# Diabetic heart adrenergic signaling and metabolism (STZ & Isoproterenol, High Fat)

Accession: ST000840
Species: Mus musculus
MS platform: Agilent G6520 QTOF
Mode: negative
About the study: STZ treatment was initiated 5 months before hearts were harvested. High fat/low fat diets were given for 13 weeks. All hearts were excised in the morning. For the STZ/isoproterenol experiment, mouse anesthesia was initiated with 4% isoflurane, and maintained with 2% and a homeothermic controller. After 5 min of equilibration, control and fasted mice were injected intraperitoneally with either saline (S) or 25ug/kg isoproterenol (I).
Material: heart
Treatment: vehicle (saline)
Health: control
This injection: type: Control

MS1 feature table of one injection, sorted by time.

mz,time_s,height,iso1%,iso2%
724.483,450,1.1e3,-,-
679.234,450,8.9e2,-,-
537.491,451,9.7e2,-,-
303.224,452,1.3e3,-,-
479.164,452,1.1e3,-,-
606.568,452,1.1e3,-,-
822.546,452,1.1e3,-,-
641.257,453,8.5e2,-,-
159.098,454,2.6e3,-,-
176.040,454,1.7e3,-,-
620.584,454,1.5e3,-,-
677.232,454,1.5e3,-,-
622.292,454,1.3e3,-,-
800.532,455,1.4e3,-,-
880.561,455,9.2e2,-,-
645.285,455,8.2e2,-,-
239.968,457,8.4e2,-,-
802.541,459,1.3e3,58,-
858.524,460,8.3e2,-,-
154.942,461,1.7e3,-,-
188.015,461,1.4e3,-,-
801.534,461,1.1e3,-,-
830.492,462,1.4e3,-,-
239.965,462,8.0e2,-,-
599.220,463,2.0e3,-,-
832.491,463,1.2e3,-,-
157.083,463,1.1e3,-,-
636.200,464,8.2e2,-,-
886.525,464,7.8e2,-,-
211.074,465,1.6e3,-,-
329.237,465,1.5e3,-,-
536.492,466,3.8e3,38,10
597.289,466,2.6e3,39,-
443.120,466,1.9e3,-,-
391.280,466,8.4e2,-,-
757.525,467,1.3e3,-,-
835.500,467,1.2e3,-,-
856.528,467,1.0e3,-,-
749.488,467,9.0e2,-,-
884.517,468,1.2e3,-,-
761.516,469,2.2e3,-,-
172.953,469,2.2e3,-,-
596.511,469,1.6e3,-,-
483.106,469,1.2e3,-,-
644.543,469,9.5e2,-,-
777.537,470,1.7e3,-,-
289.055,470,8.9e2,-,-
822.554,471,9.8e2,-,-
391.276,472,8.7e2,-,-
739.497,472,8.5e2,-,-
309.263,472,8.4e2,-,-
1009.983,472,8.0e2,-,-
173.110,473,2.2e3,-,-
247.039,473,1.1e3,-,-
157.116,473,9.8e2,-,-
872.522,474,1.7e3,-,-
848.568,474,1.0e3,-,-
130.058,475,1.4e3,-,-
850.557,476,1.7e3,-,-
442.125,476,1.4e3,-,-
165.049,476,1.2e3,-,-
643.546,476,1.0e3,-,-
164.028,477,7.8e2,-,-
115.073,478,2.8e3,-,-
120.038,478,1.4e3,-,-
116.960,478,1.2e3,-,-
830.520,478,1.0e3,-,-
134.056,479,1.6e3,-,-
575.469,479,1.2e3,-,-
637.192,479,1.0e3,-,-
805.539,479,9.2e2,-,-
203.100,479,8.8e2,-,-
441.122,480,3.9e3,-,-
743.524,480,2.7e3,-,-
571.276,480,2.1e3,-,-
277.210,480,2.0e3,-,-
258.915,480,1.2e3,-,-
682.576,480,1.2e3,-,-
600.223,480,1.1e3,-,-
331.257,480,1.0e3,36,-
122.964,480,8.5e2,-,-
479.164,480,7.8e2,-,-
780.531,481,1.1e3,-,-
136.004,481,1.1e3,-,-
172.095,481,9.3e2,-,-
232.995,481,8.7e2,-,-
757.536,481,8.6e2,-,-
642.545,482,2.2e3,-,-
738.490,482,1.4e3,-,-
541.127,482,1.3e3,-,-
821.530,482,1.1e3,-,-
778.545,483,1.2e3,-,-
248.967,483,1.2e3,-,-
829.542,483,7.9e2,-,-
858.514,484,8.7e2,-,-
871.518,485,2.9e3,-,-
882.525,485,1.0e3,-,-
208.065,485,9.9e2,-,-
628.529,486,1.1e3,-,-
203.096,486,1.0e3,-,-
684.583,486,9.8e2,-,-
668.561,486,9.3e2,-,-
841.541,486,8.1e2,-,-
749.490,486,8.0e2,-,-
539.126,487,3.1e3,-,-
804.540,487,1.5e3,-,-
744.532,487,1.2e3,-,-
519.100,487,9.3e2,-,-
748.502,488,9.4e2,-,-
657.563,489,1.7e3,-,-
806.501,489,1.4e3,61,-
275.103,489,8.3e2,-,-
830.540,490,9.8e2,-,-
147.045,490,9.2e2,-,-
227.195,490,8.3e2,-,-
600.483,490,7.9e2,-,-
744.524,491,1.3e3,-,-
289.050,491,1.2e3,-,-
184.090,491,1.1e3,-,-
847.533,491,9.0e2,-,-
130.076,491,8.2e2,-,-
540.136,491,7.8e2,-,-
656.560,492,3.3e3,-,-
285.098,492,1.9e3,-,-
635.195,492,1.5e3,-,-
854.567,492,1.1e3,47,-
540.129,492,1.0e3,-,-
748.493,492,8.7e2,-,-
884.526,492,7.9e2,-,-
183.958,493,3.3e3,-,-
203.093,493,1.1e3,-,-
421.217,494,2.6e3,30,-
912.539,494,1.3e3,-,-
328.955,495,2.0e3,-,-
206.044,496,1.2e3,-,-
116.958,496,8.9e2,-,-
965.979,497,2.0e3,29,-
883.543,497,1.4e3,-,-
433.964,498,1.5e3,-,-
580.957,498,1.4e3,-,-
711.960,498,1.0e3,-,-
991.933,498,9.1e2,-,-
598.484,499,1.6e3,47,-
658.560,499,1.6e3,-,-
330.961,499,1.3e3,-,-
475.947,499,9.4e2,-,-
915.564,499,8.7e2,48,-
564.985,500,3.6e3,-,-
410.119,500,2.4e3,14,-
329.231,500,2.1e3,-,-
775.149,500,1.1e3,-,-
566.979,500,9.3e2,-,-
815.007,501,1.9e3,-,-
908.566,501,1.5e3,-,-
867.556,501,1.4e3,-,-
895.561,501,1.1e3,-,-
749.482,501,8.7e2,-,-
751.520,501,8.1e2,-,-
670.566,501,7.8e2,-,-
180.029,502,3.8e3,-,-
558.977,502,2.5e3,20,28
899.538,502,1.4e3,59,-
931.560,502,1.2e3,-,-
401.939,502,9.3e2,-,-
817.005,502,7.9e2,-,-
146.020,502,7.9e2,-,-
689.998,502,7.8e2,-,-
558.975,503,2.6e3,19,26
891.544,503,9.8e2,-,-
310.987,503,8.8e2,-,-
419.984,504,1.6e3,-,-
408.139,504,1.6e3,-,-
592.347,504,1.1e3,-,-
940.015,504,1.0e3,-,-
929.549,504,9.4e2,61,-
830.980,504,8.3e2,-,-
145.985,504,8.1e2,-,-
1121.994,504,7.8e2,-,-
907.564,505,2.8e3,-,-
808.997,505,1.6e3,24,53
327.224,505,1.5e3,-,-
288.968,505,1.4e3,-,-
937.984,506,1.3e3,-,-
847.519,506,1.2e3,-,-
536.996,507,3.6e3,21,31
390.158,507,1.0e3,-,-
793.530,507,8.4e2,-,-
1065.033,507,8.3e2,-,-
699.461,508,1.5e3,58,-
375.028,508,1.2e3,-,-
422.090,508,9.8e2,-,-
130.083,508,7.9e2,-,-
423.086,509,3.2e3,-,-
787.020,509,2.3e3,-,-
391.278,509,1.3e3,-,-
867.545,509,1.1e3,-,-
660.146,509,9.9e2,-,-
662.005,510,8.4e2,-,-
912.031,512,1.8e3,34,-
934.011,512,9.0e2,-,-
